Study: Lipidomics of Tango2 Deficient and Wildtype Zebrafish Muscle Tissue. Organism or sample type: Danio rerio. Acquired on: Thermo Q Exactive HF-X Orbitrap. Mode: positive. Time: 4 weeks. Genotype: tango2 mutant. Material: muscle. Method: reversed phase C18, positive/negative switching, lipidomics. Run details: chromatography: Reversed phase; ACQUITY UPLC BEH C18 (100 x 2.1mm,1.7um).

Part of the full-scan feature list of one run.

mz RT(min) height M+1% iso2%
658.5908 16.17 5.0e5 - -
1034.9127 16.19 1.8e6 74 -
1009.9009 16.24 1.1e6 - -
387.3458 16.24 5.7e5 - -
506.8560 16.24 5.4e5 - -
391.2849 16.26 5.5e5 - -
1063.0389 16.26 4.6e5 - -
647.5992 16.29 3.0e6 48 -
1079.0496 16.29 6.7e5 - -
803.7449 16.29 5.2e5 - -
972.8980 16.31 3.5e6 72 -
925.8218 16.31 2.1e6 67 24
941.7957 16.31 9.1e5 73 -
976.8894 16.31 8.6e5 - -
674.6179 16.31 5.3e5 - -
1470.4293 16.31 5.0e5 118 -
621.5829 16.33 4.0e6 43 -
926.9297 16.33 1.2e6 64 -
894.8505 16.36 9.1e6 67 23
675.6301 16.36 2.7e6 - -
899.8007 16.36 1.8e6 - -
951.8365 16.36 1.3e6 72 -
915.7798 16.36 7.6e5 - -
950.8748 16.36 6.7e5 - -
967.8116 16.36 6.4e5 65 -
1150.2191 16.36 5.8e5 85 -
594.5552 16.36 5.6e5 - -
1002.9064 16.36 5.5e5 - -
1472.4323 16.36 5.3e5 - -
1068.1424 16.38 2.4e6 79 38
1085.1695 16.38 1.2e6 85 -
998.9134 16.38 1.0e6 62 -
990.9824 16.38 8.8e5 - -
550.8759 16.38 8.4e5 - -
591.5723 16.41 1.3e6 41 -
593.5877 16.41 8.9e5 - -
806.5716 16.41 7.6e5 - -
970.9549 16.41 7.2e5 - -
619.6056 16.41 5.9e5 - -
561.4889 16.41 4.6e5 - -
1200.1709 16.43 1.1e6 - -
790.5606 16.43 4.6e5 - -
688.6338 16.45 1.1e6 - -
772.7302 16.45 5.7e5 - -
846.7560 16.45 5.4e5 - -
1086.0012 16.45 5.3e5 - -
1201.2517 16.45 4.9e5 99 -
717.6154 16.45 4.6e5 - -
1012.9289 16.48 1.7e6 75 32
949.8913 16.48 5.3e5 - -
579.5724 16.48 4.9e5 - -
262.0507 16.48 4.8e5 - -
965.8559 16.50 2.2e6 66 -
981.8224 16.50 9.3e5 55 -
998.9836 16.50 6.7e5 - -
661.6143 16.53 6.7e6 48 -
1180.2295 16.53 5.6e5 - -
986.9148 16.55 5.2e6 73 28
939.8377 16.55 3.0e6 66 24
955.8110 16.55 1.4e6 66 -
940.9437 16.55 9.7e5 70 -
990.9047 16.55 9.2e5 60 -
1016.9200 16.55 6.9e5 71 -
542.8869 16.55 5.9e5 - -
1043.9415 16.55 5.0e5 - -
635.5986 16.58 9.3e6 44 11
687.6306 16.58 2.4e6 - -
283.2829 16.58 7.9e5 - -
991.8625 16.58 7.5e5 79 -
1038.9407 16.58 5.8e5 73 -
660.6024 16.58 5.3e5 - -
903.8403 16.60 4.7e6 - -
913.8216 16.60 4.5e6 67 26
929.7949 16.60 1.9e6 63 -
897.8485 16.60 1.1e6 - -
1210.0917 16.60 8.3e5 71 -
467.8021 16.60 5.7e5 - -
1205.1393 16.62 6.9e6 83 38
563.9182 16.62 6.1e5 - -
401.3539 16.62 5.4e5 - -
802.7396 16.65 1.0e6 - -
1050.9641 16.65 6.5e5 - -
1064.9668 16.65 5.0e5 - -
324.3266 16.65 4.9e5 - -
717.6759 16.65 4.6e5 - -
1728.4744 16.72 5.1e5 124 73
1506.4325 16.72 4.9e5 147 -
365.1060 16.74 1.2e6 - -
676.6335 16.76 1.3e6 - -
954.9600 16.76 1.2e6 68 -
1132.9765 16.76 5.4e5 - -
974.9136 16.79 4.7e6 74 -
953.8528 16.79 2.0e6 64 29
703.6616 16.79 1.1e6 - -
969.8267 16.79 8.0e5 68 -
1004.9216 16.79 7.2e5 82 -
1026.9442 16.79 5.7e5 - -
1192.2665 16.79 5.5e5 77 -
649.6145 16.81 5.2e6 49 13
1000.9296 16.81 1.4e6 83 -
903.8222 16.81 8.6e5 - -
1129.0865 16.81 8.5e5 84 45
979.8643 16.81 7.1e5 60 -
806.5717 16.81 6.3e5 - -
829.8007 16.81 5.3e5 - -
695.6451 16.81 4.7e5 - -
1110.1898 16.84 2.1e6 86 34
927.8377 16.84 1.8e6 78 33
1127.2171 16.84 1.0e6 75 -
1019.0139 16.84 8.1e5 69 -
943.8113 16.84 7.7e5 71 -
998.9867 16.84 5.6e5 - -
1103.0689 16.86 6.7e5 79 -
704.6651 16.86 5.8e5 - -
1243.2986 16.86 5.2e5 - -
619.6081 16.86 4.8e5 - -
715.6617 16.93 6.5e5 - -
1027.0179 16.98 5.2e5 - -
968.9739 17.01 7.1e5 81 -
570.9086 17.01 5.9e5 - -
993.8787 17.03 6.3e5 71 -
689.6453 17.05 2.8e6 55 -
1014.9445 17.05 2.0e6 73 -
218.8649 17.05 8.7e5 - -
1545.4456 17.05 7.5e5 - -
969.8832 17.05 6.9e5 - -
823.7583 17.05 5.2e5 - -
1521.9744 17.05 5.2e5 - -
870.7561 17.05 5.1e5 - -
663.6295 17.08 9.5e6 51 -
988.9289 17.08 5.1e6 69 28
1224.1089 17.08 4.2e6 87 38
941.8522 17.08 2.6e6 69 29
635.5981 17.08 1.8e6 36 -
569.9065 17.08 1.7e6 - -
1208.1361 17.08 1.3e6 64 -
945.8895 17.08 1.1e6 72 -
957.8257 17.08 1.0e6 90 -
717.6764 17.08 9.6e5 53 -
808.8125 17.08 7.8e5 - -
1066.9749 17.08 7.2e5 97 59
925.8804 17.08 6.1e5 - -
1467.3736 17.08 5.6e5 111 -
947.9129 17.08 5.0e5 - -
1077.0537 17.08 4.8e5 - -
1240.0823 17.10 2.0e6 87 46
1275.1794 17.10 1.9e6 75 37
834.7615 17.10 1.4e6 35 -
651.5928 17.10 1.3e6 61 -
992.9211 17.10 1.2e6 - -
788.7231 17.10 7.4e5 53 -
1261.1984 17.10 7.0e5 74 -
1543.9469 17.10 6.1e5 104 -
1018.9387 17.10 5.8e5 - -
1070.9813 17.10 5.8e5 65 -
1078.9971 17.13 3.8e6 82 39
805.7294 17.13 3.5e6 62 17
691.6609 17.13 2.6e6 54 -
833.7607 17.13 1.6e6 - -
1083.9527 17.13 8.2e5 - -
1544.9495 17.13 6.6e5 92 -
777.6971 17.13 5.9e5 - -
1421.9812 17.13 4.8e5 - -
1040.9603 17.15 8.4e5 - -
232.0761 17.20 4.8e5 - -
950.9129 17.22 7.1e6 63 21
677.6452 17.22 3.9e6 49 -
501.8599 17.22 7.7e5 - -
971.8411 17.22 5.9e5 54 -
1006.9372 17.22 5.3e5 - -
704.6643 17.22 5.3e5 - -
982.8889 17.22 5.3e5 - -
593.5995 17.25 6.7e5 - -
706.6790 17.25 5.5e5 - -
976.9284 17.27 4.8e6 69 28
1002.9444 17.27 2.0e6 65 35
982.9911 17.27 9.7e5 90 -
547.8825 17.27 5.3e5 - -
1055.9806 17.27 5.0e5 - -
806.5703 17.27 4.6e5 - -
1028.9623 17.29 7.1e5 87 -
527.8598 17.29 7.0e5 - -
981.8849 17.32 7.3e5 - -
1152.2361 17.34 1.3e6 84 45
1169.2641 17.34 8.9e5 80 35
562.9189 17.34 5.5e5 - -
955.8677 17.37 1.2e6 64 -
705.6757 17.37 8.4e5 - -
486.8236 17.37 5.6e5 - -
819.7450 17.39 8.7e5 82 -
1093.0121 17.42 1.2e6 77 32
1016.9601 17.49 8.2e5 64 -
991.9438 17.49 6.7e5 - -
517.7790 17.49 5.1e5 - -
527.1592 17.56 4.9e5 - -
689.2118 17.66 5.7e5 - -
1005.8588 17.68 4.8e5 81 -
760.5862 17.71 4.0e6 48 -
723.6025 17.71 2.2e6 45 14
758.5706 17.71 2.0e6 - -
